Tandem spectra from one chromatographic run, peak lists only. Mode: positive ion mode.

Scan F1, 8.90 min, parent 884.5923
strong (>30%): 884.5961
medium (5-30%): 868.5779 867.5753 785.8798 705.2520 691.0422 656.9606 547.3759 364.8510 277.2163 239.2410 233.1870 147.0832 133.0831

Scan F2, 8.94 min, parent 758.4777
strong (>30%): 758.4703
medium (5-30%): 754.5386 754.5037 530.2242
weak (<5%): 686.4160 686.3750 583.2553 507.8655 505.1021 435.2035 347.1659 341.2198 227.1199 171.0633

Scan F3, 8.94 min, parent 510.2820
strong (>30%): 510.2827
medium (5-30%): 508.2903 475.7649 463.1499 363.1865 312.1151 285.1507 279.1875 268.1555 262.2212 254.1400 214.0761 193.1167 177.1083

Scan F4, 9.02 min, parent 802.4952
strong (>30%): 802.5009
medium (5-30%): 799.5226 798.5352 730.4260 655.0771 479.2321 463.2560 327.2871 303.1471 287.1474 276.1082 215.0939 113.0594
weak (<5%): 729.8721

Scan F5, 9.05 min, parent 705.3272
strong (>30%): 608.2573 277.2170 233.1882 89.0566
medium (5-30%): 692.4633 691.4637 610.2629 609.2640 536.2224 475.2042 265.1591 259.2057 133.0850 121.0648

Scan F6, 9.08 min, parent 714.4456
strong (>30%): 714.4495
medium (5-30%): 622.2787 199.0943
weak (<5%): 711.5242 710.4979 695.4510 676.3894 463.2657 435.2316 375.1933 331.1666 287.1405 199.1348 135.0797

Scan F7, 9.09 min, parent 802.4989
strong (>30%): 802.4995
medium (5-30%): 799.5323 798.5479 532.3443 202.0787 184.0615 171.0631
weak (<5%): 704.7559 392.0546 237.1534 215.0694 199.0958 183.0964 119.0859

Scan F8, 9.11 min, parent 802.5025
strong (>30%): 802.4970
medium (5-30%): 798.5463 729.4031 331.1762 315.1760
weak (<5%): 799.5474 710.7287 624.7749 528.8220 485.0036 418.8441 243.1271 233.1729 176.0706

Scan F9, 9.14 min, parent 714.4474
strong (>30%): 714.4477
medium (5-30%): 710.4966 463.2521 287.1441 261.2284
weak (<5%): 712.4991 711.4281 693.3130 642.3481 641.3362 522.9616 357.1053 199.1000 155.0690

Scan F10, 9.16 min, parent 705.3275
strong (>30%): 691.4658 609.2646 608.2618
medium (5-30%): 692.4794 692.4572 476.2205 447.2196 277.2138 234.1892 233.1888 147.0772 135.0772 133.0844 89.0579

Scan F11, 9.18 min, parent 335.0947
strong (>30%): 335.0957
medium (5-30%): 333.3306 291.1666 263.0031 227.0562 226.0588 225.0717 224.0614 212.0055 163.0229

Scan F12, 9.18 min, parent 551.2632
strong (>30%): 551.2610 549.2459 521.2547
medium (5-30%): 533.2488 522.2567 494.2685 493.2499 461.2065 448.2227 435.2120 421.2393 420.2292 297.0086 244.1701

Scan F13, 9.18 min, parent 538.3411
strong (>30%): 538.3433
medium (5-30%): 531.3485 474.7884 215.0882
weak (<5%): 484.1525 425.0729 395.6807 304.8967 195.1169 192.0660 147.1298 141.0487 127.0359 105.0769

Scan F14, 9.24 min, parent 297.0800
strong (>30%): 293.0344 283.9800 283.0316 268.9759 267.9989 266.9961 253.0197 252.0363 251.0390 249.1325 227.0134 225.0428 213.0016 82.9461

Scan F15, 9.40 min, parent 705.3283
strong (>30%): 609.2672 608.2623
medium (5-30%): 691.4620 535.2325 475.2126 447.2206 277.2123 233.1885 133.0838 121.0626 89.0593
weak (<5%): 607.2604 476.2106 434.2010

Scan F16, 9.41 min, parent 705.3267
strong (>30%): 609.2613 608.2599
medium (5-30%): 691.4617 610.2616 549.2536 535.2324 476.2129 475.2107 447.2215 277.2147 233.1869 177.1098 133.0857 89.0613

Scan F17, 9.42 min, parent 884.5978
strong (>30%): 884.5978 233.1863
medium (5-30%): 881.6210 688.8566 674.2162 627.2560 520.4161 353.1022 347.1115 209.1414 189.1323 147.0806 89.0607 87.0321

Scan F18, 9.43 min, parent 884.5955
strong (>30%): 884.6000 277.2169
medium (5-30%): 881.6191 867.5693 799.7264 713.4432 662.7737 651.9904 607.0077 464.2492 435.2088 233.1882 133.0881 89.0545

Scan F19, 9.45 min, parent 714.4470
strong (>30%): 714.4507
medium (5-30%): 699.5294 375.2010
weak (<5%): 712.4868 711.2676 710.5295 667.4352 479.2530 224.1513 209.1116 205.1590 199.0926 183.0965 89.0583

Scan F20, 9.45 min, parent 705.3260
strong (>30%): 691.4596 609.2701 608.2653 277.2153 233.1899 177.1146 147.0780 133.0847 121.0624 89.0581
medium (5-30%): 692.4655 476.2218 475.2074 265.1631

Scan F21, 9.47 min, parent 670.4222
strong (>30%): 670.4229
medium (5-30%): 199.0939 89.0582
weak (<5%): 656.4970 655.5135 597.3419 579.7037 458.1734 437.2014 259.1126 235.2056 216.0984 177.1221 155.0642

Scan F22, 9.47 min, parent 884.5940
strong (>30%): 884.5984 233.1886
medium (5-30%): 882.5872 851.1392 843.9652 313.2820 277.2163 261.2165 259.2090 177.1069 147.0849 121.0630 119.0833 89.0586

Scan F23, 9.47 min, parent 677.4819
strong (>30%): 677.4831
medium (5-30%): 674.5314
weak (<5%): 673.5404 657.4984 625.4607 429.2603 424.1325 389.2249 341.2336 259.2012 255.1866 201.1547 162.0158 83.0865

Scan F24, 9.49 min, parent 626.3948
strong (>30%): 626.3929
medium (5-30%): 623.4499 611.4760 606.4089 133.0861
weak (<5%): 491.2388 451.2083 374.0853 303.1357 287.1476 243.1140 188.0642 185.0837 178.1155

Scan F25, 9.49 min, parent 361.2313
strong (>30%): 361.2332
medium (5-30%): 286.8756 284.9031
weak (<5%): 336.8884 280.9495 243.2057 226.9503 225.0456 216.8548 175.0271 158.9618 132.8852 89.0607 83.0469

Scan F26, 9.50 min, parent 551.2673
strong (>30%): 551.2641
medium (5-30%): 534.2531 533.2581 496.2311 462.8722 461.2224 451.2438 449.1933 434.0231 423.2928 393.9660 351.1819 135.1038 131.0693

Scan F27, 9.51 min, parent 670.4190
strong (>30%): 670.4206
medium (5-30%): 667.4730 667.2682 562.2155 517.2314
weak (<5%): 668.4797 668.2814 579.2273 419.2233 391.1822 347.1770 345.2391 199.0878 133.0844

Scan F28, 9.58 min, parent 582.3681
strong (>30%): 582.3693
medium (5-30%): 469.2345
weak (<5%): 579.4287 579.3832 579.3157 579.0347 577.5425 562.4013 522.3480 217.1242 199.0918 177.0955 171.0587 89.0594

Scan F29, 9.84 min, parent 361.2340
strong (>30%): 361.2293
medium (5-30%): 353.2101 306.9911 299.0782 276.0086 204.8644 130.9948 107.0821

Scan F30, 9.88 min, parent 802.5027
strong (>30%): 802.5013
medium (5-30%): 798.5363 524.2710 359.2158 307.9845 287.1454 278.2281 199.0891
weak (<5%): 799.4777 798.6281 729.4132 321.1794 289.1682 269.1551

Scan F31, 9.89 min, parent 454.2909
strong (>30%): 451.2876 133.0768
medium (5-30%): 451.3340 443.2992 437.0811 304.1952 299.1959 270.1548 232.1316 208.1195 176.9436 166.0869 144.0739 87.0377

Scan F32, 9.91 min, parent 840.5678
strong (>30%): 840.5682
medium (5-30%): 824.5513 823.5462 277.2079 233.1841 177.1099 147.0788 133.0838 119.0516 89.0546 87.0433
weak (<5%): 612.8811 262.1032 107.0812

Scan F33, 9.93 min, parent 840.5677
strong (>30%): 840.5689
medium (5-30%): 823.5464 233.1901 147.0733 133.0886 89.0590
weak (<5%): 824.5430 479.2654 321.2271 309.1826 279.1553 236.1693 233.1451 175.0889

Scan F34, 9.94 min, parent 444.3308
strong (>30%): 444.3255 427.3064 315.1781
medium (5-30%): 428.3118 355.3510 316.1835 277.2139 233.1890 147.0819 133.0838 127.0354 122.0666 121.0655 89.0578

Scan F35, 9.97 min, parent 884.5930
strong (>30%): 884.5952
medium (5-30%): 879.0775 868.5531 867.5905 624.5048 598.8918 567.3065 248.2106 233.1861 147.0793 131.0652 123.0807 121.0656 89.0585

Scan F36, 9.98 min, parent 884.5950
strong (>30%): 884.5978
medium (5-30%): 867.5754 593.2650 277.2137 235.1295 233.1985 193.1248 133.0821 89.0603
weak (<5%): 868.5777 659.2291 330.9669 293.2096 278.2215

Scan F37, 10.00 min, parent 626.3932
strong (>30%): 626.3963
medium (5-30%): 623.4468
weak (<5%): 623.2656 606.4248 562.8026 436.7889 407.1968 363.4273 347.1610 303.1458 287.1425 271.1490 213.1132 171.0626

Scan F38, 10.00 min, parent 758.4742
strong (>30%): 758.4700
medium (5-30%): 754.5253 331.1743 271.1503
weak (<5%): 755.5166 579.0249 539.2269 507.2818 479.2409 287.1472 234.1920 202.0745 199.0905 133.0779

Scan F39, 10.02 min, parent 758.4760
strong (>30%): 758.4743
medium (5-30%): 754.5240 89.0507
weak (<5%): 756.3228 755.5410 564.2346 375.1944 331.1677 326.9206 321.2233 284.1160 271.1437 213.1112 172.0709

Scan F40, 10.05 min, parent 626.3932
strong (>30%): 626.3928 624.2859 623.2880
medium (5-30%): 623.4460 605.2769
weak (<5%): 577.2466 559.2285 553.2865 533.2563 477.2190 476.2230 461.1847 375.1927 171.0626

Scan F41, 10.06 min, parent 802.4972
strong (>30%): 802.4979
medium (5-30%): 800.5531 799.5557 798.5504
weak (<5%): 799.4271 798.4919 798.4283 689.3767 551.2639 243.1177 235.2287 199.0898 165.0906 131.0866

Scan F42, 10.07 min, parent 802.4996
strong (>30%): 802.4999
medium (5-30%): 799.5099 798.5344 523.2784 287.1472 259.1253
weak (<5%): 799.5602 799.2928 465.2529 331.1640 235.1935 145.0711 121.0555 89.0587

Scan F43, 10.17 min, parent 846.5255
strong (>30%): 846.5251
medium (5-30%): 843.5718 842.5838 842.5175 826.3073 825.5399 808.0369 808.0026 295.1196 287.1375 260.1166 246.9174 183.1087 133.0916

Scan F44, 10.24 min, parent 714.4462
strong (>30%): 714.4482
medium (5-30%): 711.4913 710.4832 693.4617 463.2472
weak (<5%): 710.5445 642.3604 641.3418 287.1436 246.1057 243.1265 199.0854 171.0632 121.0655

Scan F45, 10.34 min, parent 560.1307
strong (>30%): 560.1321
medium (5-30%): 375.0945 374.0981 373.0971 358.0638 357.0660 300.0630 299.0644 277.2144 227.0368 225.0587 225.0388 224.0635 223.0651

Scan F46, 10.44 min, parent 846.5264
strong (>30%): 846.5297
medium (5-30%): 843.5694 842.5688 825.5652 808.0245 773.4505 682.2764 666.7205 567.3105 551.3034 305.1583 243.1249 218.0740 90.0623

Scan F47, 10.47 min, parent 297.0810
strong (>30%): 283.0292 281.0485 266.9928 225.0418
medium (5-30%): 297.0793 284.0269 269.0035 267.9953 265.8013 265.0155 229.0001 227.0213 223.0183 209.0106

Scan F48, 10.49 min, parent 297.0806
strong (>30%): 283.0286 281.0464 266.9985 225.0396
medium (5-30%): 297.0793 284.0286 282.0544 268.0031 265.0168 227.0274 226.0449 209.0100
weak (<5%): 207.0327 190.9966

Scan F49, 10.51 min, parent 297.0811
strong (>30%): 297.0792 283.0300 281.0505 266.9995 225.0396
medium (5-30%): 285.0229 284.0244 282.0504 268.9889 267.9902 263.1275 211.0077 209.0096 195.1180

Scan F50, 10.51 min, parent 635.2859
strong (>30%): 635.2857
medium (5-30%): 607.2870 576.2682 575.2716 548.2688 547.2692 487.2097 475.2052 474.2121 445.2007
weak (<5%): 477.2228 460.1892 447.2106 433.1986

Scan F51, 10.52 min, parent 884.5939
strong (>30%): 884.5895
medium (5-30%): 868.5746 867.5748 745.6997 731.4423 353.2262 277.2171 234.1916 233.1839 163.1109 133.0894 121.0644 89.0592 87.0436

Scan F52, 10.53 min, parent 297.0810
strong (>30%): 283.0261 266.9984 225.0361
medium (5-30%): 284.0237 283.1735 282.0464 268.9915 265.0235 242.0393 227.0185 226.0432 178.9602 158.1086 135.1140

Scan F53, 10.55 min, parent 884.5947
strong (>30%): 884.5950 233.1875
medium (5-30%): 867.5721 728.8997 435.2186 321.2371 303.1303 277.2118 175.0945 165.0911 149.0926 147.0869 133.0892 121.0633

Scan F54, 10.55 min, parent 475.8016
strong (>30%): 475.8074 473.0805 465.3009 409.2570 265.1693 233.1925 221.1335 159.1214 121.0600 89.0593
medium (5-30%): 459.3850 309.2842 306.1601 122.0615

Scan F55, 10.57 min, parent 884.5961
strong (>30%): 884.5898
medium (5-30%): 867.5738 541.3063 278.2170 277.2129 234.1959 233.1858 150.0704 147.0793 133.0839 121.0604 119.0492 89.0591 88.0429

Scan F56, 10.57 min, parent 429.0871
strong (>30%): 364.7253 315.1795 233.1892
medium (5-30%): 396.3226 367.2025 359.0296 324.9870 316.1904 300.1516 188.1056 177.1135 135.1062 133.0835 91.0564

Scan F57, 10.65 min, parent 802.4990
strong (>30%): 802.4999
medium (5-30%): 798.5549 435.2202
weak (<5%): 800.5192 781.5140 592.0566 479.2452 391.1931 315.1660 313.2919 285.0968 234.1931 233.1962 171.0631

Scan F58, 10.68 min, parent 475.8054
strong (>30%): 473.3519 467.2901 465.3092 459.2868 459.2437 411.2207 408.7513 405.4870 305.2364 278.2185 175.1019 155.0869 133.0797 89.0598

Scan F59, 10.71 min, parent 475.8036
strong (>30%): 475.8051 467.7832 465.3119 463.3939 460.2823 459.2819 411.2321 406.9980 277.2145 253.1243 221.1397 177.1124 146.0917 89.0583

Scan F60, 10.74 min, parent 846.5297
strong (>30%): 846.5236
medium (5-30%): 843.5795 842.5897 842.5704 807.9938 567.3132 331.1727 295.6853 243.1160 233.1786 215.0817 199.0939 122.0659 87.0425

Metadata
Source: Citrus sinensis
Acquired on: maXis 4G
Extract: ethanol (100%)
Material: leaf
Data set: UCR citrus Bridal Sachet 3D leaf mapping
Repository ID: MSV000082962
